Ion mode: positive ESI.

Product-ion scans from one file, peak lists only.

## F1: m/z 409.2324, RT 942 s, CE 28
74.0962 3
85.0646 3
93.0696 4
109.1009 4
113.0706 5
131.0852 7
148.0753 4
149.0593 24
149.0957 7
167.1062 4
179.1174 10
197.1279 44
207.1122 4
215.1384 13
225.1227 7
227.1383 7
243.1332 4
253.1539 8
327.1695 3
337.1724 5
345.1800 13
345.2162 4
363.1905 15
363.2269 8
373.2114 3
391.1855 54
391.2212 10
409.2304 100

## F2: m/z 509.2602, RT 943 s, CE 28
197.1279 13
215.1384 8
241.1539 20
249.1226 30
267.1331 100
419.1782 7
463.1677 21
491.2736 7
509.2604 49
509.2676 15

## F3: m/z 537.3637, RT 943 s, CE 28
73.0466 9
142.1764 8
149.0445 29
150.0440 8
177.1018 15
197.1279 8
227.1383 25
228.1417 24
281.0504 47
282.0496 37
299.0609 16
300.0603 16
310.0859 9
311.0890 9
416.0359 16
504.1068 27
509.3573 43
520.1382 16
537.3631 100

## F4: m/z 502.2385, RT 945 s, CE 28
95.0853 2
100.0755 15
109.1009 2
126.0911 2
131.0336 4
137.0958 8
166.1222 1
195.1123 1
197.1280 2
212.1276 3
235.1799 6
236.1639 10
261.1592 3
279.1697 58
293.1852 2
297.1802 1
310.2118 5
311.1958 25
326.2067 2
336.1910 4
354.2016 28
372.2122 1
412.2435 1
427.2067 4
456.2332 7
484.2280 2
502.2386 100

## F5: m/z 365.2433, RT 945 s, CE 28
74.0962 7
93.0697 12
107.0853 6
109.1008 7
133.0644 9
133.1008 14
143.0699 10
151.1114 8
179.1174 9
197.1279 76
215.1384 46
227.1379 20
253.1539 13
273.1479 14
277.1427 6
291.1584 9
295.1532 12
297.0524 9
301.1429 6
319.1517 43
324.0500 16
325.0473 16
337.1636 13
347.1477 7
347.1832 6
347.1958 14
348.9339 7
365.2428 100

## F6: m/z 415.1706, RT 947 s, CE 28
81.0333 17
109.0281 100
109.1009 3
179.1174 7
197.1279 63
215.1384 22
227.1383 2
279.1695 3
305.1487 8
323.1592 4
351.1542 7
369.1650 10
397.1597 42
397.1954 3
415.1700 42

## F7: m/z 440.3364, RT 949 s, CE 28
98.0962 7
144.1015 25
161.0957 3
162.0990 2
180.1378 3
196.1439 3
197.1279 16
240.1700 100
440.3360 3

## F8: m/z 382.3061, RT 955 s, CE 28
60.0442 14
74.0962 30
75.0259 18
81.0697 13
95.0853 19
109.1009 25
121.1008 16
131.0852 14
149.1321 28
197.1279 39
198.1312 35
205.1945 57
215.1384 23
216.1416 16
227.1382 15
228.1417 16
253.1539 14
254.1574 19
264.2315 37
292.1510 14
323.2684 56
325.1746 12
336.0887 12
336.1413 18
346.2199 45
364.2305 100
382.3057 57
382.3116 13

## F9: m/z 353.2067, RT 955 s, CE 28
59.0310 40
67.0540 13
69.0697 11
71.0490 9
73.0282 9
73.0466 61
74.0462 16
74.0962 11
75.0259 86
76.0254 18
81.0697 13
83.0853 9
87.0622 14
93.0364 9
93.0696 9
95.0852 11
97.1010 10
109.1009 10
142.1759 8
197.1277 16
223.1435 34
227.1383 25
241.1540 100
267.1332 9
312.3153 74
330.3257 56
335.1959 14
353.2065 65

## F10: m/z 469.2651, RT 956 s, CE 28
113.0707 11
181.1331 3
184.1328 3
197.1280 13
209.1280 3
215.1385 22
227.1384 100
255.1334 9

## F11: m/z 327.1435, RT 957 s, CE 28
74.0962 5
81.0697 4
93.0697 4
95.0853 4
97.0645 5
98.9839 100
109.0645 4
133.1008 4
143.0699 16
174.9917 13
189.1269 7
197.1278 12
207.1122 10
217.1218 4
225.1227 10
235.1322 15
250.9995 7
253.1428 43
263.1270 8
268.9777 6
270.9570 16
281.1376 22
281.1849 6
286.9882 5
291.1694 7
299.1481 8
309.1799 11
327.1425 6

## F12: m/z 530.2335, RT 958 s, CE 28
73.0282 11
100.0755 15
131.0336 13
137.0958 5
235.1799 7
236.1639 12
251.1748 6
261.1591 9
263.1748 21
279.1697 78
289.1539 11
297.1802 10
307.1645 55
311.1958 5
325.1750 71
354.2015 14
364.1859 4
381.2013 5
382.1965 46
409.1961 7
411.2118 7
427.2067 17
437.1909 68
455.2015 50
484.2280 29
502.2385 15
512.2229 21
530.2334 100

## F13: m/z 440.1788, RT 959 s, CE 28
98.0962 3
144.1015 14
180.1379 3
196.1439 4
197.1279 15
240.1700 100
440.1783 5

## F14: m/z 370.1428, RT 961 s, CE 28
56.0493 8
59.0490 2
73.0282 62
74.0962 9
87.0438 5
89.0595 9
109.1008 3
128.0161 3
131.0488 15
133.0856 10
142.1755 3
179.1173 2
197.1279 15
205.1065 3
215.1384 7
224.0733 2
235.1111 9
287.1052 18
297.1899 9
311.1822 3
311.1955 3
325.1847 8
342.1473 16
342.1651 5
346.9548 4
352.0953 3
353.2161 3
370.1422 100

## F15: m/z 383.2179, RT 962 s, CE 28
74.0962 9
100.0754 13
105.0696 8
109.1009 10
137.0957 8
151.1113 8
161.0956 11
197.1279 25
215.1384 20
236.1638 10
253.1539 10
254.1744 9
273.1590 7
279.1695 61
291.1693 18
297.1800 18
301.1536 12
307.1643 31
319.1530 11
319.1643 34
325.1749 26
337.1634 15
337.1749 17
365.1583 13
365.1701 11
365.2060 10
365.2315 15
383.2166 100

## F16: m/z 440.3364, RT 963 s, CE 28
98.0962 2
144.1015 8
180.1378 3
196.1439 4
197.1279 16
240.1700 100

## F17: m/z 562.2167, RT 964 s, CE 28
76.0214 6
88.0213 25
113.0706 58
114.0547 6
141.0655 4
162.0215 10
174.0215 7
179.0480 22
191.0480 100
209.1279 5
212.2004 5
217.0636 10
227.1384 36
245.0584 8
255.1333 34
302.0797 11
308.0903 7
320.0902 56
320.1678 6
344.1117 17
347.1593 10
348.1627 19
360.0891 67
369.1584 4
415.1637 26
433.1742 8
487.1847 9
562.2164 95

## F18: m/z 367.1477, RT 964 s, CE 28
74.0962 100
75.0996 42
76.1029 4
95.0853 4
121.1008 4
142.1752 9
143.0699 5
197.1277 15
215.1382 7
227.1381 4
257.1530 4
275.1633 7
293.1739 11
293.2038 4
294.2076 5
303.1584 7
321.1687 15
339.1793 19
349.1251 3
349.1634 7
367.1477 11

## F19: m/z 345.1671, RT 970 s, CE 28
74.0963 3
148.0035 58
149.0029 4
149.0069 10
197.1279 8
218.1259 2
219.1098 36
219.1289 10
220.1131 100
226.1088 4
327.1033 4
327.1169 9
345.1655 3

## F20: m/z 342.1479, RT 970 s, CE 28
56.0493 39
74.0962 100
142.1745 25
148.0035 41
179.1175 10
197.1278 70
198.1312 22
215.1386 10
217.0941 92
287.1051 51
322.1422 26
323.1458 12
342.1467 29

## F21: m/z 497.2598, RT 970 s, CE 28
109.1009 2
113.0706 45
128.1067 2
141.0655 4
153.1018 7
181.1331 8
184.1327 2
191.1174 3
193.1330 2
197.1279 26
209.1279 27
215.1385 7
219.1122 2
227.1384 55
237.1227 16
255.1333 100
265.1176 3
283.1281 5
375.0537 6
433.2436 6
443.2280 5
451.2541 11
461.2384 17
469.2647 4
479.2490 36
497.2595 60

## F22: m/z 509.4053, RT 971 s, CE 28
81.0697 8
95.0853 9
109.1009 12
121.1008 8
149.1321 17
163.1477 10
188.1752 39
197.1278 9
215.1383 9
217.1945 11
273.2569 16
332.2938 19
376.0616 7
391.3310 61
450.3679 69
465.1831 16
491.2741 7
509.4049 100

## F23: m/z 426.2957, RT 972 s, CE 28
81.0697 3
107.0853 2
109.1010 3
123.1166 6
135.1165 6
152.1067 2
154.1223 1
179.1175 3
181.1331 2
184.1328 2
197.1280 39
209.1280 3
215.1386 12
227.1385 44
253.1541 2
281.1854 21
299.1959 26
319.2374 2
337.2478 72
349.2479 14
367.2585 22
408.2851 4
426.2956 100

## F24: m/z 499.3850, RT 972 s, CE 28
74.0962 15
197.1279 12
215.1383 5
227.1383 13
281.1852 5
299.1957 8
337.2476 21
349.2477 4
351.0993 4
367.2583 8
369.1099 6
389.1950 4
426.2952 100
462.9295 9
463.9295 4
464.9089 13
465.9088 4
466.8881 5
480.9401 14
481.2057 6
481.9401 4
482.9192 6

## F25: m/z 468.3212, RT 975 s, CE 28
74.0962 100
147.1124 6
197.1279 33
279.1697 4
322.1422 88
325.1749 5
338.1757 3
378.0623 2
378.2074 7
382.1966 3
395.2314 46
400.2070 3
422.1976 4

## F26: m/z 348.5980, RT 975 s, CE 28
99.0552 4
107.0490 100
113.0709 6
136.0615 3
169.1335 3
179.1178 5
181.1335 4
197.1282 22
207.1127 31
225.1232 56
227.1388 6
243.1338 26
255.1338 14
313.1545 7
322.1425 4
331.1651 10

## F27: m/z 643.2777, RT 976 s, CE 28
179.1175 5
197.1279 49
322.1423 100
411.2117 2

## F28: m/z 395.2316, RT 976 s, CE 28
74.0962 100
116.1067 14
117.1100 4
153.0542 3
179.1174 2
181.0490 4
197.1279 23
227.1383 4
321.1688 2
322.1422 47
335.1228 3
349.1638 2
377.0480 2
395.2316 3

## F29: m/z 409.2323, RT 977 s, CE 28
131.0852 1
149.0593 1
197.1279 4
215.1385 2
243.1333 1
253.1540 2
337.1725 3
363.1908 2
363.2271 2
391.1857 2
409.2303 100

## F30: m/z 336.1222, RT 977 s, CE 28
74.0962 50
81.0697 13
88.0213 14
99.0551 13
111.0550 12
126.0216 36
126.0910 30
134.0267 16
150.0910 34
165.1018 31
193.0967 100
197.1279 54
211.1072 58
250.0738 37
251.1054 46
266.1761 11
275.1053 20
318.1110 47
336.1218 33

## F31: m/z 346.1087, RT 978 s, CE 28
74.0962 9
105.0332 8
117.0695 5
142.1752 6
148.0034 8
149.9992 37
150.0076 5
165.1017 6
193.0964 8
197.1279 7
205.1006 4
218.1258 7
219.1097 84
220.1127 6
221.0914 14
221.1160 10
223.1110 5
227.1054 8
270.1115 5
318.0766 4
328.0978 6
328.1092 3
346.1083 100

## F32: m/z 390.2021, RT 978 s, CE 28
74.0963 21
109.1009 18
179.1174 9
197.1279 83
215.1385 100
270.1482 12
280.1729 17
281.1761 9
282.1780 19
300.1880 10
313.1538 12
331.1646 89
347.2574 11
349.1656 38
372.0613 15
372.2462 43

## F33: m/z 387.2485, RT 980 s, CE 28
95.0854 2
100.0755 20
109.1011 3
126.0912 3
137.0959 7
235.1802 9
236.1642 14
253.1544 3
253.1907 6
254.1748 24
261.1595 4
279.1699 100
297.1805 52
369.2380 98
387.2487 7

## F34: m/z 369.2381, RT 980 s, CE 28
67.0541 2
95.0854 3
100.0755 25
109.1010 5
126.0911 4
137.0958 8
235.1800 9
236.1641 14
253.1542 3
253.1906 5
254.1746 26
261.1593 4
279.1697 100
297.1803 40
369.2379 42

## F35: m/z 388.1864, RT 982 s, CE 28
74.0962 4
100.0754 12
101.0788 4
109.1009 5
137.0957 4
138.0991 4
142.1754 2
152.1066 2
164.1065 5
179.1174 2
225.1227 4
235.1798 2
236.1638 4
236.1832 6
237.1672 10
254.1744 7
254.1936 3
255.1777 15
262.1624 4
279.1695 20
280.1730 72
286.1430 4
297.1801 12
298.1836 41
329.1487 5
347.1593 28
370.2411 100
388.1858 24

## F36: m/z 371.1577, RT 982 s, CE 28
73.0466 42
88.0213 2
91.0571 4
100.0754 3
101.0595 2
111.0438 3
129.0543 2
134.0267 2
149.0445 3
184.0728 6
197.1279 2
198.1312 1
215.1384 2
216.1417 2
254.1744 2
266.9984 3
268.9776 15
279.1696 9
280.1730 3
281.0504 4
281.1761 6
285.0089 38
297.1801 3
299.1862 3
312.1992 9
353.2063 3
355.0690 58
371.1570 100

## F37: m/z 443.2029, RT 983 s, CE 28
74.0962 5
100.0754 11
109.0281 2
109.1009 6
131.0335 7
135.0801 4
151.0861 3
152.1065 2
178.0857 8
190.1221 2
195.1122 6
197.1279 2
206.1533 7
225.1227 3
233.1278 2
233.1641 3
234.1481 9
249.1590 10
251.1383 3
251.1747 2
259.1434 4
267.1696 9
277.1538 35
295.1644 86
313.1749 3
353.2060 2
397.1961 7
443.2013 100

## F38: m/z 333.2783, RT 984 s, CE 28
71.0490 12
81.0697 11
83.0490 4
93.0697 4
95.0853 15
105.0696 3
107.0853 6
109.1009 5
119.0852 4
121.1009 6
123.1165 6
133.0644 10
133.1009 3
135.1165 5
137.1321 13
139.1114 4
149.0957 21
151.1114 6
177.1634 4
189.1633 4
191.1789 5
197.1279 8
197.1531 10
209.1531 13
287.2362 15
315.2674 9
322.1422 5
333.2779 100

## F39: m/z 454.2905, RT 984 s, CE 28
81.0697 6
107.0853 5
113.0707 9
123.1165 11
135.1165 10
181.1331 5
197.1279 14
207.1123 21
225.1228 31
227.1384 13
243.1333 9
255.1333 19
281.1852 15
291.1696 13
309.1801 25
319.2372 8
327.1906 31
329.2214 5
331.2372 7
337.2477 5
347.2321 19
349.2478 10
359.2320 10
365.2428 100
377.2427 30
395.2532 26
436.2798 5
454.2903 65

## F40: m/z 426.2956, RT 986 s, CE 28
81.0697 2
93.0697 2
95.0853 1
107.0853 2
109.1009 3
123.1165 4
135.1165 5
153.1019 1
154.1223 1
179.1175 2
181.1331 2
184.1328 1
197.1280 26
209.1279 3
215.1385 7
227.1385 37
253.1541 1
281.1853 9
299.1958 9
319.2373 1
331.2371 1
337.2477 29
349.2478 7
362.1316 1
367.2584 6
380.1421 3
408.2849 38
426.2955 100

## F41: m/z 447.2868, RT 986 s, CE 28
73.0466 9
74.0963 4
88.0213 60
134.0267 99
149.0445 6
151.0412 2
197.1279 3
252.2316 4
265.1152 5
270.2420 7
281.1759 3
312.2524 9
326.9823 2
328.2295 15
341.0171 4
342.0168 3
343.0135 14
346.2402 19
361.0241 6
370.2402 6
400.9864 2
401.2046 4
429.2490 3
431.0847 9
447.2876 100

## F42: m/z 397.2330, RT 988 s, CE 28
100.0756 27
109.1012 8
126.0913 4
137.0961 9
153.1022 3
197.1283 4
235.1440 6
235.1804 10
236.1644 16
251.1390 4
251.1753 5
253.1546 6
254.1750 14
261.1597 7
263.1753 12
279.1701 100
281.1495 5
281.1858 3
289.1545 11
290.2114 4
297.1808 31
307.1650 70
325.1756 85
333.2171 6
343.2016 4
361.2121 20
379.2228 14
397.2332 17

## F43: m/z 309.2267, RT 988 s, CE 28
59.0490 100
74.0962 5
95.0489 8
117.0907 16
128.9529 8
133.0644 21
138.9905 4
140.9893 9
172.9791 6
175.1324 6
177.0052 4
185.0153 4
197.1278 7
203.0259 4
205.0000 4
207.0156 9
207.1122 15
225.1227 7
227.0427 9
229.0414 21
263.0779 23
268.0392 6
268.9098 4
271.0688 40
273.0675 81
291.1695 10
291.1947 5
309.2262 8

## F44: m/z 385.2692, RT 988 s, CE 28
73.0282 3
74.0962 5
197.1278 7
215.1384 3
227.1383 8
281.1851 2
299.1957 3
321.1686 3
326.1010 4
337.2476 10
339.1794 5
344.1116 100
362.1221 11
367.1741 5
367.2583 6

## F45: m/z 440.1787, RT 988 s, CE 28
128.1067 4
180.1378 6
196.1439 2
197.1279 4
225.1591 2
240.1700 7
268.1648 100
368.1023 2
381.3103 3
440.1781 2

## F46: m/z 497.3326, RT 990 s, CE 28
109.1009 1
113.0706 13
181.1331 2
197.1279 4
198.1120 5
207.1123 2
209.1279 3
225.1227 5
227.1384 12
243.1333 4
255.1332 31
265.1903 6
266.0992 3
283.2009 2
284.1097 5
291.1108 1
312.1045 5
366.1516 5
423.2003 1
426.1726 2
443.3006 4
451.1954 2
461.3111 24
462.9483 1
467.1990 5
479.2001 4
479.3217 8
497.3322 100

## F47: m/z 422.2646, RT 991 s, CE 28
74.0962 65
98.0961 32
142.1751 7
144.1015 100
197.1278 15
215.1384 18
331.1642 36
349.1748 90
380.1331 10
405.9421 15
407.9213 20

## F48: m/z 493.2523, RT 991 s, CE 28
197.1277 1
229.1403 1
339.0867 1
437.2254 5
475.2436 1
493.2513 100

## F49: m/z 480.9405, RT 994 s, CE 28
124.1117 8
152.1065 9
197.1279 11
215.1384 16
227.1384 7
261.0778 10
269.0721 4
279.1695 4
339.2886 4
343.1896 4
346.9549 8
361.1998 3
389.1951 10
407.2055 5
417.1898 5
434.9363 4
435.2005 5
445.2697 4
446.8989 4
462.2671 5
462.8924 10
462.9298 76
463.2801 13
464.9090 100
480.9402 78

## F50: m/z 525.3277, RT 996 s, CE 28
197.1278 3
252.1223 7
265.1902 6
443.3003 5
451.1518 4
461.3111 21
479.3216 7
489.3060 18
497.3321 8
507.3165 26
525.3269 100

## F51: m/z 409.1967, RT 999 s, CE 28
74.0962 100
93.0696 7
100.0754 7
105.0696 7
109.1009 10
113.0706 10
121.1009 7
131.0852 27
149.0593 26
149.0957 14
179.1174 14
197.1279 78
207.1122 12
215.1384 29
225.1227 22
227.1383 17
243.1333 10
253.1539 37
254.1743 7
279.1695 31
297.1800 11
345.1801 11
345.2165 14
363.1906 22
363.2269 42
391.1855 61
391.2216 28
409.1953 39
